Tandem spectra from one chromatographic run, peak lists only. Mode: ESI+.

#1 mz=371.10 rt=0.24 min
	355.07|999
	283.68|290
	341.17|281
	191.77|229
	91.83|198
	343.46|160
	91.85|154
	200.66|139
	91.81|134
	262.97|126
	207.78|123
	128.36|121
	91.95|121
	91.89|118
	128.30|114
	143.03|112
	91.92|112
	316.77|103
	199.77|99
	275.03|63

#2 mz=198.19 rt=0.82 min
	170.95|999
	84.96|532
	188.96|235
	154.95|132
	53.73|57
	114.96|39
	53.72|35
	142.95|34
	69.01|32
	53.71|31
	53.77|29
	170.02|29
	53.75|25
	68.99|23
	91.87|20

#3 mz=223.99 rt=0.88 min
	183.96|999
	201.97|980
	53.72|373
	219.98|355
	53.70|303
	53.73|269
	68.99|252
	53.78|234
	53.74|231
	85.29|206
	69.00|186
	91.87|164
	69.04|149
	91.92|146
	68.98|131
	191.81|116
	182.96|110
	199.77|99
	200.97|99

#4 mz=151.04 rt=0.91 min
	112.01|999
	53.71|294
	53.73|208
	130.02|204
	53.72|172
	85.30|163
	68.99|158
	68.98|154
	69.02|138
	143.03|94
	91.89|93
	69.05|76
	69.07|74
	69.04|71
	70.92|67

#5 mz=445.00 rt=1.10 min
	252.97|999
	341.14|501
	429.09|461
	283.68|401
	191.75|213
	191.67|206
	200.66|175
	128.38|158
	341.02|157
	128.31|152
	191.86|144
	191.81|136
	343.43|135
	143.03|134
	199.77|134
	191.73|131
	191.77|129
	262.95|129
	341.17|123
	128.43|117
	239.53|116
	128.33|116

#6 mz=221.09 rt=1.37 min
	175.09|999
	53.71|180
	53.73|162
	53.76|133
	85.29|131
	53.70|118
	53.69|116
	68.98|95
	69.02|95
	91.89|80
	91.90|80
	68.99|70
	204.07|62
	69.06|57
	143.01|54
	91.98|51

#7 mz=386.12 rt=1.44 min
	326.09|999
	341.15|445
	283.68|300
	353.19|215
	191.67|151
	200.66|151
	173.06|145
	262.96|141
	191.89|135
	191.97|129
	128.31|126
	207.77|125
	128.40|123
	143.03|122
	343.46|121
	213.66|105
	191.74|100
	199.77|82
	192.10|73
	383.85|70
	381.67|64
	170.98|64

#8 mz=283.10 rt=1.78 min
	151.06|999
	69.04|236
	85.29|201
	69.01|168
	69.08|155
	91.91|154
	69.05|141
	69.00|141
	191.72|139
	200.65|138
	91.88|130
	128.35|126
	191.92|112
	91.94|111
	262.96|107
	128.46|103
	191.68|96
	143.02|91
	207.77|86
	120.19|85
	88.78|81
	239.53|79

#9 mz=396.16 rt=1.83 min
	283.10|999
	151.06|638
	341.17|293
	283.68|212
	378.14|212
	191.76|182
	191.71|107
	200.66|105
	262.97|104
	143.03|103
	128.39|102
	191.80|99
	191.67|95
	128.34|89
	120.19|88
	343.47|88
	239.54|87
	191.91|82
	191.82|76
	128.30|74
	191.65|74
	191.97|73

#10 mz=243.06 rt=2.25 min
	213.04|999
	180.06|848
	156.10|507
	197.17|187
	225.04|140
	85.28|108
	167.06|104
	69.02|94
	191.76|91
	69.05|89
	69.03|88
	91.90|83
	215.14|77
	69.07|69
	69.05|69
	200.66|65
	91.97|64
	143.03|62
	128.37|57
	191.69|52
	179.06|51
	120.18|49

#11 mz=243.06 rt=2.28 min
	213.04|999
	180.06|749
	69.02|219
	68.99|173
	200.65|155
	91.87|147
	197.17|144
	69.03|144
	191.78|125
	85.27|123
	128.32|123
	91.85|121
	69.07|120
	156.10|119
	91.99|108
	68.98|107
	191.68|106
	91.90|101
	128.36|96
	191.63|96
	69.08|91
	225.04|89

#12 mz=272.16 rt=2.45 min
	227.10|999
	69.02|108
	85.29|93
	69.04|87
	91.89|86
	69.01|75
	200.65|74
	128.33|63
	91.90|60
	69.09|59
	173.06|57
	69.07|56
	91.94|56
	191.71|53
	191.79|51
	191.86|49
	262.95|48
	143.03|44
	92.00|44
	128.37|43
	207.76|42
	69.13|40

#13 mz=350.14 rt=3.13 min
	305.09|999
	341.13|246
	283.68|189
	85.28|165
	128.35|129
	191.72|122
	91.91|109
	91.90|107
	200.65|107
	191.82|91
	91.88|90
	91.86|86
	120.10|85
	91.96|84
	94.89|82
	343.46|74
	199.77|73
	191.90|71
	239.36|68
	191.64|67
	262.96|66
	207.77|64

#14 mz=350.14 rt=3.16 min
	305.09|999
	341.12|234
	283.68|128
	85.28|121
	191.77|106
	91.94|101
	200.65|98
	91.86|95
	191.64|93
	191.87|82
	343.47|74
	262.97|68
	270.26|66
	191.95|65
	129.05|58
	128.30|56
	91.85|55
	120.12|54
	92.01|51
	91.98|50
	88.79|49
	207.78|46

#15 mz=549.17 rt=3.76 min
	205.10|999
	188.07|607
	341.16|459
	283.68|351
	467.47|310
	191.70|202
	200.65|190
	191.77|159
	191.92|133
	343.45|131
	207.76|109
	262.95|105
	191.86|102
	191.85|101
	270.25|97
	474.89|92
	191.81|91
	191.94|84
	199.76|76
	341.05|74
	348.91|72
	316.88|67

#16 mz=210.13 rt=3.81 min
	192.10|999
	193.10|498
	53.73|275
	191.09|224
	53.75|198
	53.77|197
	69.02|155
	53.81|151
	85.29|145
	91.88|139
	69.00|135
	91.93|124
	200.66|114
	69.06|108
	92.02|80
	191.79|73

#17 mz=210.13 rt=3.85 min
	192.10|999
	193.10|442
	191.09|241
	53.72|116
	53.74|109
	53.73|98
	53.71|85
	53.75|75
	85.29|64
	69.02|63
	68.99|63
	53.79|62
	200.65|55
	91.87|45
	91.91|45
	207.77|39

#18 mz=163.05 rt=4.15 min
	135.06|999
	53.75|153
	53.73|134
	53.72|126
	53.74|124
	53.76|99
	69.00|85
	85.29|84
	69.03|83
	91.86|67
	91.92|49

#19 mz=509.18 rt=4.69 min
	189.09|999
	461.18|820
	333.15|643
	237.09|456
	285.15|179
	341.13|106
	283.68|70
	467.51|62
	191.77|56
	191.88|46
	143.03|41
	200.65|37
	191.80|34
	239.54|31
	191.69|30
	191.74|30
	191.66|28
	343.47|27
	262.97|26
	474.93|25
	191.63|25
	316.96|24

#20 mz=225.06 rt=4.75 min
	207.05|999
	161.06|804
	197.13|647
	113.06|165
	53.78|157
	53.72|153
	53.73|149
	53.75|144
	53.76|141
	53.79|129
	129.07|114
	177.06|114
	114.09|113
	85.29|109
	69.07|109
	69.01|104
	91.92|93
	143.05|93
	91.87|91
	69.04|83
	191.83|81
	68.99|79

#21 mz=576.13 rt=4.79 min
	397.07|999
	341.18|391
	283.68|331
	467.49|302
	191.75|199
	343.46|172
	191.77|165
	262.96|163
	571.86|142
	572.07|140
	571.98|135
	200.65|134
	191.66|128
	191.86|121
	316.97|116
	191.81|115
	199.76|101
	207.77|99
	474.95|96
	191.68|95
	571.73|84
	316.80|77

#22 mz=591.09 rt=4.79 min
	413.04|999
	412.04|338
	341.18|291
	283.68|237
	467.48|154
	191.74|130
	200.65|118
	571.84|98
	191.96|98
	572.13|95
	572.00|84
	191.82|82
	191.89|80
	262.95|80
	191.79|70
	191.72|69
	199.76|61
	191.92|60
	191.75|59
	343.45|58
	341.06|58
	348.92|52

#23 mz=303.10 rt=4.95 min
	285.09|999
	257.10|740
	261.09|554
	243.13|229
	215.09|213
	283.68|180
	85.29|118
	191.77|117
	91.86|106
	200.65|99
	262.96|88
	128.31|83
	191.66|81
	91.88|80
	91.94|80
	91.92|77
	120.19|75
	207.77|68
	143.04|67
	128.38|66
	130.05|65
	128.41|62

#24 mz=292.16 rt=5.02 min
	233.08|999
	89.04|603
	230.14|414
	185.08|403
	145.05|236
	130.09|212
	85.03|201
	283.68|124
	131.05|98
	149.06|74
	85.29|73
	91.91|70
	128.36|69
	91.87|68
	191.74|66
	91.97|64
	200.65|63
	91.89|63
	262.97|60
	92.02|52
	128.31|50
	191.66|48

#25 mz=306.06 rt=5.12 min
	289.04|999
	283.68|131
	226.11|113
	85.29|100
	200.65|85
	262.96|81
	191.79|71
	270.21|70
	91.89|68
	91.93|65
	91.99|62
	191.84|54
	128.36|53
	88.79|53
	199.77|52
	191.97|51
	128.40|51
	120.09|48
	71.98|43
	207.77|42
	92.02|40
	172.94|40

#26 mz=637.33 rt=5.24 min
	443.29|999
	591.33|515
	397.29|282
	341.18|231
	467.47|144
	283.68|121
	200.65|74
	573.32|69
	191.78|68
	343.45|68
	571.85|67
	191.84|67
	191.93|65
	379.28|64
	572.09|61
	461.30|60
	199.76|53
	192.03|49
	191.74|49
	317.13|49
	262.95|46
	508.26|45

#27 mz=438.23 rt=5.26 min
	394.25|999
	341.19|244
	283.68|150
	263.15|116
	191.72|75
	128.43|75
	191.94|74
	200.65|68
	191.81|64
	128.33|60
	128.37|60
	343.46|60
	317.06|57
	348.92|47
	192.09|45
	199.76|45
	143.01|43
	352.99|40
	207.77|38
	270.27|38
	129.83|36
	168.29|33

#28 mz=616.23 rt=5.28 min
	435.15|999
	341.17|415
	467.47|291
	283.68|270
	572.11|268
	598.22|248
	417.14|232
	389.15|230
	407.16|220
	191.72|163
	191.80|135
	343.45|132
	191.70|127
	200.65|120
	239.53|120
	474.93|117
	191.99|115
	191.91|114
	191.77|112
	341.14|111
	262.95|105
	371.14|100

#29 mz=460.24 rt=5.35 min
	443.21|999
	397.21|293
	341.16|242
	283.68|167
	191.76|162
	416.26|110
	128.47|107
	200.65|106
	343.45|95
	191.92|93
	262.95|80
	143.03|78
	372.23|70
	199.76|66
	191.88|63
	128.55|62
	191.97|61
	239.53|60
	207.77|56
	317.14|50
	235.12|47
	307.66|43

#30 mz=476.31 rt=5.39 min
	459.28|999
	341.14|300
	283.69|211
	191.76|195
	467.50|195
	262.97|128
	191.99|119
	200.65|112
	143.03|112
	120.18|109
	239.54|107
	191.84|100
	128.41|96
	128.36|91
	343.47|87
	128.45|76
	207.78|63
	307.68|57
	317.13|54
	353.20|53
	199.76|51
	229.12|47

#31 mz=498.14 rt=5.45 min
	322.11|999
	341.14|315
	283.68|217
	467.49|210
	191.77|151
	191.90|120
	143.04|119
	200.65|116
	262.96|116
	239.55|104
	191.79|96
	128.46|93
	343.46|85
	191.87|83
	128.39|80
	191.74|78
	191.98|77
	207.77|76
	317.13|70
	474.93|66
	192.06|65
	191.95|62

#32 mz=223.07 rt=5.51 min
	206.05|999
	53.74|405
	53.77|383
	53.76|354
	205.09|341
	53.76|337
	53.79|271
	191.77|258
	69.05|243
	69.02|230
	53.81|198
	91.93|187
	91.95|187
	69.08|181
	69.03|166
	91.89|159

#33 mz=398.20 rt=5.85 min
	319.10|999
	341.18|308
	283.68|211
	191.78|130
	343.47|121
	191.89|110
	200.65|104
	143.04|102
	239.56|94
	191.98|93
	309.04|82
	120.20|79
	128.43|77
	128.35|76
	262.97|75
	317.17|74
	128.48|73
	199.76|68
	348.96|58
	207.78|54
	335.17|53
	381.17|52

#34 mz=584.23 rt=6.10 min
	392.20|999
	241.10|435
	408.20|235
	434.21|194
	237.20|153
	326.22|110
	341.21|68
	202.16|61
	357.16|56
	200.14|55
	211.12|52
	330.03|52
	375.17|47
	348.04|47
	283.68|46
	572.12|46
	467.48|43
	566.22|37
	374.19|35
	216.14|34
	220.17|32
	433.13|29

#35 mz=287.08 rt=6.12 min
	177.07|999
	269.14|139
	283.68|116
	69.01|105
	69.05|92
	91.87|83
	85.30|82
	200.65|75
	91.92|73
	191.74|70
	262.96|69
	91.97|65
	68.99|62
	215.12|61
	128.42|58
	69.09|56
	191.83|55
	128.35|49
	270.25|40
	120.10|38
	92.02|37
	207.77|37

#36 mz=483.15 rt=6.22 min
	307.12|999
	341.17|312
	283.68|236
	467.47|201
	343.45|118
	200.65|109
	191.75|95
	191.72|94
	474.93|93
	128.36|91
	207.77|91
	128.33|89
	191.84|86
	262.96|83
	191.68|83
	128.31|83
	199.76|80
	128.44|75
	191.78|74
	128.35|72
	128.42|71
	191.92|67

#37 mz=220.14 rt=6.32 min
	203.11|999
	53.76|115
	53.74|101
	53.73|97
	53.80|87
	53.75|86
	53.79|74
	69.04|61
	69.02|61
	69.06|60
	91.90|50
	69.10|50
	69.03|49
	191.86|48
	91.98|45
	120.11|39
	207.77|39

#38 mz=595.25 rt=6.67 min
	419.22|999
	305.19|215
	293.19|154
	180.10|122
	341.17|104
	467.49|75
	283.68|73
	191.81|51
	571.84|47
	262.96|38
	200.65|36
	343.46|36
	191.77|35
	572.16|33
	207.78|29
	474.92|27
	239.56|27
	191.88|26
	191.94|25
	191.86|23
	191.72|21
	168.30|21

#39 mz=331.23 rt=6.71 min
	271.21|999
	313.22|389
	253.20|281
	295.21|256
	283.21|148
	277.20|68
	255.17|54
	189.13|32
	265.20|31
	161.10|30
	175.11|28
	267.21|28
	269.19|26
	283.68|25
	227.14|22
	85.30|21
	231.14|20

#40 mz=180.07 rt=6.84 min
	105.03|999
	162.05|273
	53.74|137
	53.73|110
	53.76|104
	53.78|81
	69.03|79
	69.06|78
	53.80|61
	120.08|60
	85.30|60
	69.01|57
	138.09|56
	91.94|51
	91.90|45
	69.10|42
	134.06|38
	91.87|38

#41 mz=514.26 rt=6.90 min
	497.24|999
	479.23|173
	341.21|164
	283.68|103
	321.21|94
	467.47|85
	200.65|66
	303.19|64
	191.76|63
	191.95|59
	191.87|55
	191.83|53
	191.75|52
	207.77|46
	143.03|44
	474.94|41
	191.69|41
	343.45|41
	191.70|39
	262.95|37
	199.76|37
	191.81|37

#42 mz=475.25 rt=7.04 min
	253.14|999
	298.20|393
	314.23|138
	164.04|114
	346.20|114
	169.12|95
	341.20|85
	467.50|55
	283.68|54
	151.11|44
	200.65|28
	191.78|27
	191.72|25
	128.45|24
	343.47|23
	262.97|22
	191.75|22
	128.38|22
	191.93|22
	191.88|22
	191.98|20

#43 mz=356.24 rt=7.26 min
	161.13|999
	179.14|945
	341.19|386
	283.68|340
	281.17|337
	137.13|269
	91.97|240
	191.86|213
	91.94|207
	85.30|207
	128.44|187
	200.65|177
	262.95|160
	343.45|159
	191.75|150
	92.05|149
	191.97|134
	88.78|133
	128.49|129
	119.09|127
	92.10|123
	239.52|117

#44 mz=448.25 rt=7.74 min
	413.18|999
	412.28|913
	237.15|837
	430.29|755
	341.19|529
	283.68|323
	191.76|217
	200.65|199
	128.37|189
	343.45|186
	191.92|166
	143.03|164
	191.88|159
	192.00|156
	337.25|151
	128.41|148
	128.45|147
	191.82|144
	207.77|137
	191.83|135
	262.96|127
	199.76|127

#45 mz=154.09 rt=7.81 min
	135.07|999
	134.07|394
	136.08|167
	53.78|114
	53.77|110
	53.76|107
	53.76|98
	53.75|93
	53.81|83
	69.07|78
	69.05|68
	91.96|52
	91.93|50
	69.10|49
	143.02|48
	69.08|47
	69.04|45
	92.00|39

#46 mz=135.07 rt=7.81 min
	107.08|999
	53.78|186
	93.07|144
	53.78|133
	53.81|130
	53.76|123
	53.75|103
	69.11|95
	69.07|92
	85.31|89
	69.09|68
	92.01|68
	91.94|66
	69.05|63
	120.11|40

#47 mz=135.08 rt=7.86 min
	107.09|999
	53.77|533
	93.07|487
	53.79|433
	53.82|429
	85.30|290
	69.08|289
	69.09|286
	53.76|258
	69.06|254
	53.85|253
	91.98|205
	92.04|202
	91.96|192

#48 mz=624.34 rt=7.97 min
	448.31|999
	606.33|569
	341.26|505
	283.68|377
	467.47|350
	571.75|346
	270.24|186
	191.90|183
	191.95|180
	474.93|172
	192.03|169
	200.65|168
	343.45|162
	191.92|140
	191.84|136
	317.33|133
	262.95|132
	191.85|130
	199.76|123
	480.43|122
	352.97|120
	409.36|118

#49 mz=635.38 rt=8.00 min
	329.18|999
	341.23|225
	283.68|138
	467.47|137
	572.13|105
	200.64|84
	191.89|80
	343.44|76
	191.81|67
	191.93|64
	262.94|54
	191.77|53
	199.76|53
	341.29|50
	239.54|49
	480.80|47
	192.06|46
	348.93|46
	191.96|44
	191.90|43
	467.57|41
	191.94|40

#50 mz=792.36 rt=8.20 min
	606.27|999
	341.20|321
	283.68|255
	673.13|231
	467.45|226
	571.83|134
	262.94|111
	207.76|103
	343.44|97
	474.92|85
	341.30|83
	572.01|68
	352.94|66
	270.22|60
	316.99|57
	571.65|56
	353.10|53
	572.14|52
	621.61|52
	353.02|50
	348.93|49
	239.46|49

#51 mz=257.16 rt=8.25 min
	229.13|999
	211.12|243
	145.03|123
	127.02|53
	69.03|50
	169.10|43
	85.30|38
	69.05|37
	239.15|35
	69.08|35
	69.10|33
	191.88|33
	200.65|32
	91.91|29
	69.01|26
	91.93|26
	91.99|25
	128.38|25
	191.76|21
	128.45|21
	161.13|21

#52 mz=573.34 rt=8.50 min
	257.23|999
	433.26|380
	341.25|350
	283.68|212
	467.45|199
	191.84|127
	555.33|120
	262.95|118
	477.28|113
	192.07|111
	191.91|108
	192.00|104
	200.65|103
	191.87|102
	343.44|102
	207.76|84
	474.93|81
	170.97|76
	317.08|66
	480.83|65
	191.97|65
	348.93|64

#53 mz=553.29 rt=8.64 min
	376.25|999
	331.19|813
	424.25|532
	392.28|523
	201.16|504
	341.20|304
	229.16|291
	467.47|205
	187.15|202
	390.26|201
	283.68|176
	200.64|136
	191.77|121
	211.15|119
	143.03|114
	191.98|110
	191.79|109
	317.14|86
	261.11|86
	191.84|83
	239.54|79
	343.45|78

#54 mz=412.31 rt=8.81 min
	359.26|999
	341.26|582
	377.27|349
	283.68|335
	191.84|220
	200.64|200
	191.75|192
	343.45|163
	128.42|163
	262.95|155
	191.93|136
	128.38|131
	207.76|118
	199.76|105
	353.24|98
	120.18|95
	143.02|88
	173.08|84
	128.50|83
	316.97|82
	337.26|71
	285.25|70

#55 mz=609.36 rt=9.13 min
	408.20|999
	564.24|616
	452.18|289
	341.26|250
	467.48|180
	283.68|163
	572.12|105
	262.96|98
	191.80|92
	571.99|88
	191.87|87
	191.73|86
	191.91|85
	343.45|85
	200.64|85
	191.76|82
	571.89|75
	474.91|73
	207.77|68
	591.35|63
	199.76|56
	191.83|52

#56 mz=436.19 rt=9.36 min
	393.20|999
	341.23|344
	283.68|215
	200.64|147
	128.43|135
	353.18|128
	191.80|117
	207.77|107
	128.48|107
	191.95|103
	199.76|97
	343.45|97
	143.03|88
	191.84|83
	173.06|74
	317.21|73
	348.94|71
	128.39|69
	262.95|69
	273.44|62
	383.82|58
	191.76|57

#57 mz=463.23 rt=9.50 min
	287.20|999
	205.12|328
	191.11|133
	445.22|91
	245.15|72
	427.21|71
	367.14|58
	341.27|46
	285.18|30
	293.19|28
	283.68|25
	165.09|25
	297.19|25
	409.20|24
	403.18|20

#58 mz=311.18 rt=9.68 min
	293.17|999
	237.11|428
	255.12|417
	283.68|100
	85.32|66
	200.64|54
	91.93|53
	143.03|48
	262.96|46
	191.78|40
	91.90|40
	128.46|40
	191.93|39
	120.18|39
	157.10|38
	91.97|36
	199.76|34
	192.11|33
	239.54|33
	88.78|32
	207.77|31
	128.38|31

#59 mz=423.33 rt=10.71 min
	283.18|999
	229.22|480
	341.32|405
	283.68|302
	341.28|269
	273.24|264
	177.11|250
	191.76|210
	200.65|200
	191.73|183
	143.03|182
	191.93|181
	133.09|176
	379.30|169
	343.46|155
	120.18|155
	191.80|150
	199.76|137
	207.77|136
	262.96|133
	335.28|133
	239.53|130

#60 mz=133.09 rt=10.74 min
	89.06|999
	53.75|507
	53.76|437
	53.78|368
	53.80|358
	53.77|324
	85.32|305
	69.12|294
	69.05|276
	91.97|229
	69.08|215
	69.04|209
	91.93|207
	92.00|157

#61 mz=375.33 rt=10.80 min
	313.24|999
	341.31|337
	283.68|246
	211.21|209
	343.45|149
	200.65|148
	262.96|140
	91.96|131
	191.91|128
	191.99|127
	128.52|121
	192.07|120
	191.85|119
	92.04|116
	92.01|115
	92.06|113
	128.43|110
	120.18|105
	143.02|103
	191.75|102
	207.77|101
	91.94|94

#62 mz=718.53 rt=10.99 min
	701.51|999
	341.29|202
	283.68|155
	673.16|148
	572.11|134
	467.47|121
	547.33|87
	191.77|82
	239.54|74
	200.65|73
	343.45|68
	191.96|65
	262.96|63
	287.26|63
	191.94|58
	191.89|57
	191.81|55
	474.92|51
	191.85|48
	317.21|47
	192.08|45
	348.92|44

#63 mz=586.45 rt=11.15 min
	569.43|999
	283.68|163
	341.27|160
	341.30|152
	467.46|149
	415.25|120
	571.82|102
	200.64|94
	191.86|90
	191.79|78
	191.96|73
	474.92|72
	262.95|69
	341.17|68
	192.04|64
	191.81|62
	192.07|62
	343.44|61
	191.99|61
	191.84|61
	199.75|56
	525.40|53

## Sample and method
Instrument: LTQ Orbitrap
Study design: Postprandial urine metabolomics in a randomized, single-blinded, two-arm trial of bilberry (Vaccinium myrtillus) and blueberry (Vaccinium corymbosum) supplements. Urine was collected at baseline and several times after intake to follow metabolite kinetics. The data were used to test feature-based molecular networking with nutrition-specific spectral libraries.
Sample: run type: pooled QC; method: positive ionization, DDA, LTQ Orbitrap
Study: FBMN Bilberry Blueberry Intervention Human Trial Urine
Accession: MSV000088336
